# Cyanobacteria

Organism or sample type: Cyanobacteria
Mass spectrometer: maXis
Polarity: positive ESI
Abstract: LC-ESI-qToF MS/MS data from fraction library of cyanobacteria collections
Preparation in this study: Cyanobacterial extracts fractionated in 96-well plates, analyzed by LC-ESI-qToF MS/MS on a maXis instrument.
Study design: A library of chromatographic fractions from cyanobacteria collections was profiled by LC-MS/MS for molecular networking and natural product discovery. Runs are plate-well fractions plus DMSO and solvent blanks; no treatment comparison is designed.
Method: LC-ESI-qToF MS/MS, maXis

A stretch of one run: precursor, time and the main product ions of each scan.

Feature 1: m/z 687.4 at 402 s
#1 {181.1, 257}
#2 {219.0, 306}
#3 {220.1, 318}
#4 {226.9, 275}
#5 {278.2, 342}
#6 {291.2, 324}
#7 {379.2, 434}
#8 {450.3, 367}
#9 {463.3, 275}
#10 {476.2, 385}
#11 {491.2, 287}
#12 {574.3, 312}
#13 {588.4, 1644}
#14 {589.4, 1229}
#15 {684.5, 318}
#16 {685.4, 636}
#17 {687.4, 9999}
#18 {687.6, 269}

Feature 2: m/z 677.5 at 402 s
#1 {184.1, 989}
#2 {194.1, 1351}
#3 {208.2, 953}
#4 {212.1, 1218}
#5 {228.2, 736}
#6 {297.2, 1581}
#7 {325.2, 832}
#8 {379.2, 699}
#9 {380.3, 639}
#10 {422.3, 917}
#11 {424.3, 1435}
#12 {442.2, 784}
#13 {442.3, 1581}
#14 {443.3, 1013}
#15 {536.4, 832}
#16 {649.5, 893}
#17 {650.5, 1001}
#18 {677.4, 9999}

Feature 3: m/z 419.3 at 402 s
#1 {162.6, 575}
#2 {183.1, 552}
#3 {187.0, 506}
#4 {199.1, 460}
#5 {205.0, 1115}
#6 {207.0, 931}
#7 {219.0, 621}
#8 {221.0, 529}
#9 {237.0, 471}
#10 {237.1, 437}
#11 {245.9, 529}
#12 {275.2, 598}
#13 {296.1, 529}
#14 {406.2, 483}
#15 {411.9, 460}
#16 {419.2, 1494}
#17 {419.3, 9999}
#18 {419.4, 621}

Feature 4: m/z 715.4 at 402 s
#1 {149.1, 867}
#2 {215.1, 1037}
#3 {324.1, 650}
#4 {358.2, 1378}
#5 {359.2, 805}
#6 {360.7, 712}
#7 {361.2, 944}
#8 {363.3, 1966}
#9 {364.3, 650}
#10 {375.3, 820}
#11 {377.2, 666}
#12 {379.2, 696}
#13 {429.2, 681}
#14 {441.2, 1006}
#15 {603.3, 929}
#16 {711.4, 696}
#17 {712.6, 743}
#18 {715.4, 9999}

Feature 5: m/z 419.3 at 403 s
#1 {188.0, 524}
#2 {206.1, 334}
#3 {221.0, 381}
#4 {230.1, 372}
#5 {267.9, 400}
#6 {293.1, 353}
#7 {295.1, 334}
#8 {320.3, 343}
#9 {341.1, 429}
#10 {343.9, 343}
#11 {361.2, 419}
#12 {417.3, 391}
#13 {419.2, 1782}
#14 {419.3, 9999}
#15 {419.4, 334}

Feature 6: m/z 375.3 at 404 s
#1 {97.1, 1186}
#2 {107.1, 483}
#3 {111.0, 527}
#4 {138.0, 527}
#5 {157.1, 1000}
#6 {165.1, 1681}
#7 {179.1, 483}
#8 {181.0, 648}
#9 {195.0, 494}
#10 {197.1, 1142}
#11 {259.6, 560}
#12 {261.2, 703}
#13 {267.1, 593}
#14 {323.2, 483}
#15 {353.2, 494}
#16 {358.2, 780}
#17 {358.7, 868}
#18 {375.3, 9999}

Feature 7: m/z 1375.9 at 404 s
#1 {349.1, 148}
#2 {508.5, 148}
#3 {562.2, 145}
#4 {644.4, 169}
#5 {655.5, 158}
#6 {698.4, 186}
#7 {698.9, 148}
#8 {699.3, 162}
#9 {699.4, 9999}
#10 {700.4, 3386}
#11 {700.5, 145}
#12 {700.7, 176}
#13 {701.4, 1022}
#14 {701.5, 162}
#15 {702.4, 207}
#16 {745.0, 155}
#17 {943.4, 155}
#18 {1322.3, 172}

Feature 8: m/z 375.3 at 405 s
#1 {105.1, 542}
#2 {113.1, 474}
#3 {148.6, 530}
#4 {165.1, 812}
#5 {179.1, 496}
#6 {180.1, 677}
#7 {185.1, 496}
#8 {197.1, 903}
#9 {217.3, 451}
#10 {319.2, 429}
#11 {330.2, 542}
#12 {342.3, 519}
#13 {345.2, 440}
#14 {351.2, 508}
#15 {352.2, 598}
#16 {357.3, 508}
#17 {358.2, 2280}
#18 {375.3, 9999}

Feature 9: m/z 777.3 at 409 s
#1 {234.1, 248}
#2 {333.2, 892}
#3 {351.2, 144}
#4 {352.1, 495}
#5 {354.0, 515}
#6 {355.1, 202}
#7 {467.1, 130}
#8 {563.2, 152}
#9 {589.3, 150}
#10 {662.2, 242}
#11 {663.2, 191}
#12 {664.2, 588}
#13 {676.3, 623}
#14 {677.3, 341}
#15 {678.3, 1029}
#16 {679.3, 390}
#17 {775.3, 8266}
#18 {777.3, 9999}

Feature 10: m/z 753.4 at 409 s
#1 {97.1, 1245}
#2 {132.1, 1185}
#3 {166.1, 1445}
#4 {184.1, 2269}
#5 {194.1, 1526}
#6 {212.1, 3252}
#7 {228.2, 2229}
#8 {284.1, 1526}
#9 {286.1, 1205}
#10 {297.2, 1767}
#11 {302.1, 1185}
#12 {304.1, 1245}
#13 {401.2, 1305}
#14 {424.3, 1084}
#15 {442.3, 2208}
#16 {443.3, 2189}
#17 {725.4, 1225}
#18 {753.3, 9999}

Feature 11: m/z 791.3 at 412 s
#1 {90.0, 940}
#2 {161.1, 1089}
#3 {209.1, 940}
#4 {240.2, 990}
#5 {271.1, 916}
#6 {274.2, 1139}
#7 {323.1, 1188}
#8 {399.1, 891}
#9 {413.2, 1139}
#10 {519.2, 1015}
#11 {580.1, 1089}
#12 {678.2, 594}
#13 {680.2, 990}
#14 {680.3, 1188}
#15 {682.2, 1213}
#16 {719.1, 866}
#17 {789.3, 718}
#18 {791.3, 9999}

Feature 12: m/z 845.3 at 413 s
#1 {191.1, 522}
#2 {307.1, 522}
#3 {362.2, 548}
#4 {551.4, 640}
#5 {589.3, 522}
#6 {664.2, 574}
#7 {676.3, 718}
#8 {676.3, 927}
#9 {678.3, 509}
#10 {678.3, 548}
#11 {775.3, 7494}
#12 {776.3, 4047}
#13 {777.3, 9999}
#14 {777.5, 522}
#15 {778.3, 3081}
#16 {779.3, 1018}
#17 {805.1, 614}
#18 {808.0, 601}

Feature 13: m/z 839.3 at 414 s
#1 {135.7, 751}
#2 {325.1, 751}
#3 {331.1, 916}
#4 {343.2, 991}
#5 {344.2, 766}
#6 {515.3, 901}
#7 {575.3, 916}
#8 {579.3, 961}
#9 {589.3, 1036}
#10 {590.3, 735}
#11 {617.3, 1141}
#12 {775.3, 9999}
#13 {776.3, 2267}
#14 {776.8, 781}
#15 {777.3, 2012}
#16 {834.8, 751}
#17 {837.3, 1606}
#18 {839.3, 2192}

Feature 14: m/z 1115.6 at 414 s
#1 {129.0, 220}
#2 {234.2, 215}
#3 {494.7, 210}
#4 {523.2, 225}
#5 {589.3, 270}
#6 {677.3, 220}
#7 {736.4, 230}
#8 {775.1, 205}
#9 {775.3, 8168}
#10 {775.5, 230}
#11 {776.3, 4340}
#12 {776.4, 215}
#13 {777.3, 9999}
#14 {778.3, 3701}
#15 {779.3, 866}
#16 {780.3, 626}
#17 {795.3, 195}
#18 {894.1, 195}

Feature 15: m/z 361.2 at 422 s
#1 {107.0, 450}
#2 {159.0, 1490}
#3 {173.5, 450}
#4 {192.0, 630}
#5 {206.9, 604}
#6 {227.0, 488}
#7 {253.4, 501}
#8 {271.2, 694}
#9 {286.3, 951}
#10 {307.2, 565}
#11 {307.7, 694}
#12 {325.9, 553}
#13 {331.9, 475}
#14 {342.8, 643}
#15 {358.4, 501}
#16 {359.2, 784}
#17 {361.1, 617}
#18 {361.2, 9999}

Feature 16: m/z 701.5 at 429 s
#1 {226.9, 450}
#2 {247.2, 261}
#3 {305.2, 289}
#4 {333.2, 649}
#5 {359.2, 272}
#6 {391.3, 278}
#7 {435.2, 272}
#8 {464.3, 278}
#9 {498.9, 322}
#10 {543.4, 272}
#11 {588.4, 305}
#12 {602.4, 1155}
#13 {603.4, 294}
#14 {697.5, 350}
#15 {698.1, 278}
#16 {699.4, 2048}
#17 {701.3, 344}
#18 {701.4, 9999}

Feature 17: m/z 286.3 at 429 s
#1 {119.1, 617}
#2 {135.1, 603}
#3 {142.0, 574}
#4 {175.0, 502}
#5 {182.8, 660}
#6 {191.8, 746}
#7 {218.2, 560}
#8 {249.2, 746}
#9 {256.2, 789}
#10 {284.3, 531}
#11 {284.3, 1492}
#12 {286.2, 646}
#13 {286.3, 9999}

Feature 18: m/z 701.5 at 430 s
#1 {227.0, 91}
#2 {234.1, 180}
#3 {278.2, 366}
#4 {279.2, 138}
#5 {333.2, 442}
#6 {334.2, 140}
#7 {351.2, 153}
#8 {375.3, 95}
#9 {489.3, 89}
#10 {588.4, 311}
#11 {589.4, 91}
#12 {600.4, 89}
#13 {602.4, 897}
#14 {603.4, 330}
#15 {604.4, 91}
#16 {699.4, 372}
#17 {701.4, 9999}
#18 {701.7, 106}

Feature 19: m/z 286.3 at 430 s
#1 {113.1, 822}
#2 {119.0, 558}
#3 {119.1, 573}
#4 {120.1, 617}
#5 {189.1, 514}
#6 {209.1, 690}
#7 {220.9, 543}
#8 {234.1, 529}
#9 {241.2, 837}
#10 {255.1, 646}
#11 {258.1, 573}
#12 {262.1, 720}
#13 {268.3, 1204}
#14 {272.6, 690}
#15 {284.3, 617}
#16 {284.3, 1968}
#17 {284.4, 998}
#18 {286.3, 9999}

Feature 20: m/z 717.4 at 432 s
#1 {151.0, 771}
#2 {227.0, 807}
#3 {306.9, 697}
#4 {333.1, 697}
#5 {350.2, 679}
#6 {382.3, 697}
#7 {388.9, 697}
#8 {395.3, 679}
#9 {495.2, 1119}
#10 {594.8, 752}
#11 {605.3, 1083}
#12 {618.4, 1908}
#13 {648.2, 917}
#14 {651.7, 844}
#15 {713.4, 1138}
#16 {714.5, 1431}
#17 {715.4, 917}
#18 {717.4, 9999}

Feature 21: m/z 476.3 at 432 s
#1 {63.5, 911}
#2 {149.1, 945}
#3 {149.1, 735}
#4 {163.1, 840}
#5 {180.1, 665}
#6 {185.1, 683}
#7 {190.1, 718}
#8 {265.0, 718}
#9 {278.2, 1488}
#10 {337.2, 630}
#11 {340.9, 665}
#12 {363.3, 1051}
#13 {408.2, 998}
#14 {408.3, 1051}
#15 {431.2, 1086}
#16 {474.3, 1191}
#17 {476.3, 9999}
#18 {476.6, 648}

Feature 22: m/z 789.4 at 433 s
#1 {119.1, 635}
#2 {333.2, 721}
#3 {335.1, 765}
#4 {347.2, 1097}
#5 {355.1, 1140}
#6 {467.2, 635}
#7 {565.2, 1717}
#8 {567.2, 1082}
#9 {568.2, 707}
#10 {603.4, 736}
#11 {676.2, 1847}
#12 {678.3, 2568}
#13 {679.2, 736}
#14 {686.8, 620}
#15 {704.7, 678}
#16 {720.3, 779}
#17 {789.3, 9999}
#18 {789.5, 635}

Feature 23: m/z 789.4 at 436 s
#1 {227.0, 454}
#2 {231.1, 355}
#3 {352.1, 507}
#4 {354.1, 371}
#5 {465.2, 469}
#6 {520.3, 446}
#7 {551.2, 401}
#8 {565.2, 878}
#9 {567.2, 545}
#10 {648.1, 408}
#11 {676.3, 809}
#12 {677.3, 439}
#13 {678.3, 1301}
#14 {684.4, 408}
#15 {691.8, 378}
#16 {738.3, 378}
#17 {789.3, 9999}
#18 {789.5, 484}

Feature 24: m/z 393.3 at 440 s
#1 {237.2, 468}
#2 {278.1, 425}
#3 {287.9, 436}
#4 {301.2, 512}
#5 {308.2, 512}
#6 {333.3, 751}
#7 {334.3, 708}
#8 {339.4, 403}
#9 {341.0, 436}
#10 {365.2, 545}
#11 {389.2, 446}
#12 {390.8, 534}
#13 {391.2, 468}
#14 {391.2, 2876}
#15 {391.6, 403}
#16 {393.2, 599}
#17 {393.3, 436}
#18 {393.3, 9999}

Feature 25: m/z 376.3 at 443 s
#1 {123.0, 305}
#2 {165.1, 390}
#3 {179.1, 311}
#4 {195.1, 305}
#5 {237.3, 250}
#6 {283.0, 292}
#7 {293.9, 268}
#8 {299.2, 280}
#9 {309.1, 256}
#10 {330.9, 323}
#11 {331.2, 268}
#12 {333.5, 335}
#13 {351.5, 311}
#14 {353.6, 329}
#15 {357.1, 292}
#16 {374.2, 262}
#17 {376.2, 292}
#18 {376.3, 9999}

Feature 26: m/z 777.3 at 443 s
#1 {138.1, 870}
#2 {187.0, 779}
#3 {333.2, 720}
#4 {353.1, 1034}
#5 {354.0, 660}
#6 {375.3, 690}
#7 {447.1, 720}
#8 {464.3, 1169}
#9 {510.9, 644}
#10 {622.9, 1139}
#11 {676.2, 1454}
#12 {677.3, 1124}
#13 {678.3, 1828}
#14 {679.3, 825}
#15 {726.7, 690}
#16 {775.3, 4467}
#17 {775.5, 779}
#18 {777.3, 9999}

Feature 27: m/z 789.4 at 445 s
#1 {283.1, 437}
#2 {333.2, 802}
#3 {352.0, 561}
#4 {366.1, 408}
#5 {371.3, 394}
#6 {385.2, 496}
#7 {420.2, 394}
#8 {505.5, 386}
#9 {563.2, 379}
#10 {604.3, 379}
#11 {676.3, 692}
#12 {678.3, 678}
#13 {690.3, 751}
#14 {691.3, 795}
#15 {692.3, 1108}
#16 {695.2, 386}
#17 {739.3, 459}
#18 {789.3, 9999}

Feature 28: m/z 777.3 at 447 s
#1 {129.3, 959}
#2 {162.3, 1183}
#3 {226.9, 1409}
#4 {244.0, 959}
#5 {293.1, 898}
#6 {315.2, 959}
#7 {317.2, 898}
#8 {319.2, 1020}
#9 {395.2, 918}
#10 {615.0, 939}
#11 {628.3, 918}
#12 {662.2, 1551}
#13 {664.2, 1081}
#14 {676.3, 1041}
#15 {700.7, 918}
#16 {718.1, 1061}
#17 {775.3, 4816}
#18 {777.3, 9999}

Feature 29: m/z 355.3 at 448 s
#1 {99.1, 507}
#2 {184.0, 563}
#3 {247.1, 620}
#4 {259.0, 535}
#5 {280.3, 521}
#6 {288.9, 986}
#7 {303.2, 549}
#8 {331.3, 549}
#9 {336.3, 788}
#10 {353.3, 944}
#11 {355.3, 9999}
#12 {355.5, 535}

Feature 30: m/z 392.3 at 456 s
#1 {123.1, 453}
#2 {137.1, 460}
#3 {178.1, 474}
#4 {192.1, 555}
#5 {206.2, 758}
#6 {220.2, 839}
#7 {221.2, 4148}
#8 {222.2, 771}
#9 {236.2, 987}
#10 {238.2, 440}
#11 {250.2, 3120}
#12 {264.2, 494}
#13 {290.2, 616}
#14 {374.3, 1854}
#15 {375.3, 1258}
#16 {390.3, 1048}
#17 {392.3, 555}
#18 {392.3, 9999}

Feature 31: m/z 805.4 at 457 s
#1 {227.0, 601}
#2 {231.1, 703}
#3 {320.9, 677}
#4 {330.9, 588}
#5 {352.0, 742}
#6 {354.0, 997}
#7 {467.1, 921}
#8 {478.2, 690}
#9 {540.7, 588}
#10 {579.2, 1714}
#11 {581.2, 2276}
#12 {690.3, 1534}
#13 {691.3, 677}
#14 {692.3, 1598}
#15 {693.3, 844}
#16 {694.3, 946}
#17 {803.4, 8593}
#18 {805.4, 9999}

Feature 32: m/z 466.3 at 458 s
#1 {222.2, 839}
#2 {254.1, 738}
#3 {283.2, 778}
#4 {355.3, 818}
#5 {374.9, 778}
#6 {376.2, 918}
#7 {409.3, 839}
#8 {427.9, 778}
#9 {440.9, 778}
#10 {464.3, 1317}
#11 {466.3, 9999}
#12 {466.5, 3354}

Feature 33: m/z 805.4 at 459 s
#1 {123.9, 278}
#2 {208.1, 301}
#3 {248.1, 306}
#4 {352.0, 505}
#5 {361.2, 278}
#6 {579.2, 1229}
#7 {580.2, 338}
#8 {581.2, 1127}
#9 {582.2, 487}
#10 {583.2, 292}
#11 {690.3, 1187}
#12 {691.3, 491}
#13 {692.3, 1274}
#14 {693.3, 932}
#15 {695.3, 301}
#16 {706.3, 338}
#17 {803.4, 6982}
#18 {805.4, 9999}

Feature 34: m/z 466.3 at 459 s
#1 {126.0, 533}
#2 {129.0, 455}
#3 {135.1, 637}
#4 {167.1, 585}
#5 {187.0, 637}
#6 {235.1, 598}
#7 {250.1, 468}
#8 {302.8, 455}
#9 {308.4, 520}
#10 {330.9, 494}
#11 {379.2, 481}
#12 {407.0, 494}
#13 {439.2, 468}
#14 {452.3, 468}
#15 {464.3, 507}
#16 {466.3, 9999}
#17 {466.5, 1482}

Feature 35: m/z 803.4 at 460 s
#1 {154.1, 323}
#2 {230.1, 413}
#3 {248.1, 477}
#4 {352.1, 350}
#5 {465.1, 318}
#6 {467.1, 329}
#7 {579.2, 1097}
#8 {580.2, 721}
#9 {581.2, 1670}
#10 {582.2, 917}
#11 {604.2, 281}
#12 {647.3, 260}
#13 {690.3, 1049}
#14 {691.3, 684}
#15 {692.3, 1435}
#16 {693.3, 488}
#17 {703.3, 387}
#18 {803.4, 9999}

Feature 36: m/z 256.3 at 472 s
#1 {127.1, 403}
#2 {138.1, 373}
#3 {147.0, 413}
#4 {153.8, 403}
#5 {156.4, 403}
#6 {159.1, 393}
#7 {163.1, 462}
#8 {180.1, 589}
#9 {181.3, 550}
#10 {186.9, 560}
#11 {199.0, 373}
#12 {210.6, 521}
#13 {219.4, 413}
#14 {220.5, 442}
#15 {232.6, 501}
#16 {252.3, 403}
#17 {256.3, 9999}
#18 {256.3, 422}

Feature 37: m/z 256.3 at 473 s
#1 {61.9, 446}
#2 {132.1, 428}
#3 {135.1, 437}
#4 {137.0, 499}
#5 {139.1, 383}
#6 {179.9, 419}
#7 {187.1, 348}
#8 {205.0, 339}
#9 {213.9, 392}
#10 {224.6, 410}
#11 {231.0, 356}
#12 {240.3, 339}
#13 {253.1, 339}
#14 {254.2, 428}
#15 {256.3, 9999}

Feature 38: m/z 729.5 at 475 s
#1 {125.8, 351}
#2 {226.9, 437}
#3 {226.9, 368}
#4 {234.1, 642}
#5 {262.2, 359}
#6 {269.2, 334}
#7 {278.2, 565}
#8 {311.1, 359}
#9 {323.3, 411}
#10 {353.3, 334}
#11 {392.2, 385}
#12 {602.4, 2261}
#13 {603.4, 1061}
#14 {615.4, 385}
#15 {616.4, 548}
#16 {671.7, 359}
#17 {727.5, 651}
#18 {729.5, 9999}

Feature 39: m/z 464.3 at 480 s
#1 {97.1, 598}
#2 {114.3, 584}
#3 {155.1, 840}
#4 {242.8, 513}
#5 {276.2, 741}
#6 {299.0, 570}
#7 {330.9, 612}
#8 {353.2, 612}
#9 {353.3, 627}
#10 {356.9, 527}
#11 {363.2, 527}
#12 {363.3, 555}
#13 {379.8, 513}
#14 {385.2, 584}
#15 {400.6, 698}
#16 {449.4, 570}
#17 {459.2, 598}
#18 {464.3, 9999}

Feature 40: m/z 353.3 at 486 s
#1 {123.1, 720}
#2 {194.4, 570}
#3 {204.9, 525}
#4 {207.2, 644}
#5 {258.9, 525}
#6 {303.2, 765}
#7 {308.9, 435}
#8 {313.3, 1124}
#9 {314.2, 644}
#10 {314.2, 795}
#11 {331.3, 989}
#12 {338.4, 540}
#13 {341.4, 600}
#14 {351.2, 600}
#15 {351.2, 510}
#16 {351.3, 914}
#17 {353.3, 9999}

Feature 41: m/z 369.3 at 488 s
#1 {122.1, 460}
#2 {173.0, 381}
#3 {209.2, 499}
#4 {271.2, 342}
#5 {283.3, 509}
#6 {309.2, 342}
#7 {331.2, 440}
#8 {337.2, 284}
#9 {363.2, 431}
#10 {369.1, 342}
#11 {369.2, 3396}
#12 {369.3, 9999}

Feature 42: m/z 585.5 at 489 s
#1 {119.1, 1415}
#2 {149.1, 1874}
#3 {191.1, 1278}
#4 {217.2, 1439}
#5 {233.2, 1526}
#6 {293.2, 5683}
#7 {294.3, 1489}
#8 {299.2, 1476}
#9 {305.2, 1365}
#10 {305.2, 1315}
#11 {399.3, 2085}
#12 {417.3, 2990}
#13 {431.3, 1254}
#14 {549.5, 1365}
#15 {550.5, 1476}
#16 {567.5, 3188}
#17 {568.5, 1463}
#18 {585.5, 9999}

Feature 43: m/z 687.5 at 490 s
#1 {331.2, 9999}
#2 {332.2, 2055}
#3 {349.2, 7240}
#4 {350.2, 1600}
#5 {351.2, 1008}
#6 {363.2, 3252}
#7 {364.2, 1354}
#8 {367.2, 1660}
#9 {368.2, 771}
#10 {369.2, 1877}
#11 {381.2, 1235}
#12 {623.4, 2203}
#13 {624.4, 1423}
#14 {655.5, 5009}
#15 {656.5, 2597}
#16 {657.5, 840}
#17 {666.2, 672}
#18 {687.5, 1551}

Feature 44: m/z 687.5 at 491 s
#1 {175.3, 823}
#2 {331.2, 9999}
#3 {332.2, 2812}
#4 {349.2, 9140}
#5 {350.2, 2143}
#6 {351.2, 961}
#7 {363.2, 3979}
#8 {364.2, 1304}
#9 {367.2, 1200}
#10 {372.2, 1166}
#11 {381.2, 2160}
#12 {623.4, 2607}
#13 {624.4, 1338}
#14 {655.5, 5829}
#15 {656.5, 2264}
#16 {670.9, 840}
#17 {685.4, 840}
#18 {687.5, 2160}

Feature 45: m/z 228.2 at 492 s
#1 {70.2, 585}
#2 {103.1, 542}
#3 {131.0, 401}
#4 {135.1, 542}
#5 {162.0, 423}
#6 {163.9, 715}
#7 {171.1, 390}
#8 {178.6, 542}
#9 {181.2, 390}
#10 {185.0, 520}
#11 {185.1, 585}
#12 {185.3, 466}
#13 {186.9, 477}
#14 {188.0, 455}
#15 {191.0, 509}
#16 {210.2, 401}
#17 {228.1, 401}
#18 {228.2, 9999}

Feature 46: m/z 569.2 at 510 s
#1 {185.1, 549}
#2 {191.1, 601}
#3 {227.0, 1020}
#4 {228.0, 1150}
#5 {288.9, 588}
#6 {294.9, 680}
#7 {325.2, 536}
#8 {333.4, 588}
#9 {362.9, 902}
#10 {368.2, 536}
#11 {430.9, 745}
#12 {435.2, 980}
#13 {499.2, 536}
#14 {525.8, 536}
#15 {569.1, 614}
#16 {569.2, 549}
#17 {569.2, 9999}
#18 {569.4, 575}

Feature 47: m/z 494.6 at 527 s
#1 {97.1, 511}
#2 {141.0, 332}
#3 {226.9, 562}
#4 {254.1, 374}
#5 {271.3, 323}
#6 {288.9, 383}
#7 {324.9, 383}
#8 {372.8, 357}
#9 {381.3, 792}
#10 {413.8, 323}
#11 {424.9, 315}
#12 {428.2, 306}
#13 {455.2, 306}
#14 {474.6, 298}
#15 {492.3, 306}
#16 {492.5, 238}
#17 {494.5, 409}
#18 {494.6, 9999}

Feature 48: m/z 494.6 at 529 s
#1 {220.9, 807}
#2 {227.0, 694}
#3 {242.3, 535}
#4 {244.9, 478}
#5 {253.2, 512}
#6 {254.6, 500}
#7 {288.9, 1535}
#8 {294.9, 489}
#9 {300.0, 432}
#10 {315.6, 603}
#11 {353.3, 489}
#12 {395.6, 466}
#13 {424.9, 466}
#14 {451.0, 478}
#15 {473.3, 455}
#16 {491.3, 751}
#17 {492.4, 455}
#18 {494.6, 9999}

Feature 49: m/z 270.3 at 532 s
#1 {78.2, 674}
#2 {80.2, 750}
#3 {109.1, 720}
#4 {111.9, 643}
#5 {152.1, 873}
#6 {155.1, 567}
#7 {160.0, 842}
#8 {191.2, 628}
#9 {205.0, 689}
#10 {205.5, 674}
#11 {212.3, 659}
#12 {229.2, 674}
#13 {242.2, 612}
#14 {246.0, 551}
#15 {261.1, 689}
#16 {270.3, 9999}
#17 {270.3, 1700}
#18 {270.5, 643}

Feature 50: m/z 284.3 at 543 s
#1 {69.1, 387}
#2 {102.1, 490}
#3 {116.5, 262}
#4 {155.1, 283}
#5 {197.4, 345}
#6 {247.2, 256}
#7 {250.2, 359}
#8 {265.2, 290}
#9 {268.3, 180}
#10 {282.2, 242}
#11 {282.3, 573}
#12 {284.2, 221}
#13 {284.3, 9999}

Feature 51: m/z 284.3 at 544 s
#1 {127.1, 375}
#2 {131.9, 316}
#3 {136.8, 272}
#4 {141.2, 301}
#5 {169.2, 272}
#6 {219.1, 265}
#7 {221.0, 279}
#8 {223.1, 375}
#9 {231.1, 389}
#10 {247.4, 265}
#11 {267.3, 338}
#12 {271.4, 309}
#13 {280.1, 316}
#14 {282.3, 287}
#15 {284.1, 316}
#16 {284.3, 9999}

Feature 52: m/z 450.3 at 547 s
#1 {145.1, 268}
#2 {155.0, 237}
#3 {166.1, 191}
#4 {185.1, 191}
#5 {244.9, 191}
#6 {257.3, 196}
#7 {259.0, 206}
#8 {285.6, 248}
#9 {311.9, 181}
#10 {335.3, 222}
#11 {360.9, 201}
#12 {370.8, 181}
#13 {381.3, 315}
#14 {401.3, 201}
#15 {420.3, 521}
#16 {447.4, 217}
#17 {448.4, 165}
#18 {450.3, 9999}

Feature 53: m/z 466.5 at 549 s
#1 {129.5, 345}
#2 {159.0, 313}
#3 {225.2, 290}
#4 {226.9, 384}
#5 {265.6, 345}
#6 {304.3, 313}
#7 {353.3, 290}
#8 {353.3, 321}
#9 {354.9, 345}
#10 {360.9, 313}
#11 {375.3, 298}
#12 {383.3, 415}
#13 {430.3, 352}
#14 {432.8, 384}
#15 {443.8, 321}
#16 {466.3, 572}
#17 {466.5, 9999}
#18 {466.6, 376}

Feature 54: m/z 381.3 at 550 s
#1 {109.1, 269}
#2 {145.9, 263}
#3 {242.2, 245}
#4 {243.9, 311}
#5 {261.4, 203}
#6 {313.2, 263}
#7 {364.1, 377}
#8 {373.3, 275}
#9 {379.3, 185}
#10 {381.3, 9999}

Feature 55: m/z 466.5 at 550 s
#1 {159.0, 612}
#2 {163.1, 535}
#3 {214.2, 471}
#4 {242.3, 484}
#5 {401.8, 522}
#6 {466.3, 701}
#7 {466.5, 9999}

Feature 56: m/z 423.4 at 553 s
#1 {131.5, 540}
#2 {157.5, 466}
#3 {220.9, 1153}
#4 {227.0, 331}
#5 {288.9, 1227}
#6 {289.9, 429}
#7 {291.2, 442}
#8 {322.1, 466}
#9 {341.2, 540}
#10 {352.2, 798}
#11 {416.3, 503}
#12 {421.2, 442}
#13 {421.4, 540}
#14 {423.2, 466}
#15 {423.3, 613}
#16 {423.3, 9999}

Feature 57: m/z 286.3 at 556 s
#1 {136.1, 666}
#2 {145.2, 651}
#3 {155.2, 796}
#4 {216.0, 927}
#5 {217.1, 715}
#6 {220.9, 651}
#7 {251.2, 601}
#8 {263.0, 666}
#9 {283.6, 585}
#10 {284.3, 1479}
#11 {286.3, 9999}

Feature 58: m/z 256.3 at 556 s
#1 {149.1, 361}
#2 {162.9, 391}
#3 {170.0, 361}
#4 {189.0, 410}
#5 {205.4, 527}
#6 {227.7, 488}
#7 {231.9, 352}
#8 {236.7, 449}
#9 {238.3, 312}
#10 {241.1, 430}
#11 {254.1, 371}
#12 {256.3, 9999}

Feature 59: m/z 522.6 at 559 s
#1 {134.1, 341}
#2 {171.0, 351}
#3 {252.1, 351}
#4 {252.9, 487}
#5 {270.3, 292}
#6 {294.9, 507}
#7 {296.2, 341}
#8 {359.2, 429}
#9 {377.4, 390}
#10 {409.6, 361}
#11 {483.3, 438}
#12 {508.4, 458}
#13 {522.6, 9999}
#14 {522.7, 263}

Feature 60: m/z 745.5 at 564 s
#1 {87.4, 559}
#2 {193.1, 639}
#3 {209.1, 719}
#4 {320.9, 586}
#5 {321.9, 666}
#6 {326.2, 679}
#7 {353.1, 732}
#8 {373.8, 572}
#9 {385.2, 1131}
#10 {467.7, 586}
#11 {472.9, 572}
#12 {499.9, 612}
#13 {516.9, 732}
#14 {522.6, 918}
#15 {605.9, 652}
#16 {702.0, 546}
#17 {743.5, 705}
#18 {745.5, 9999}
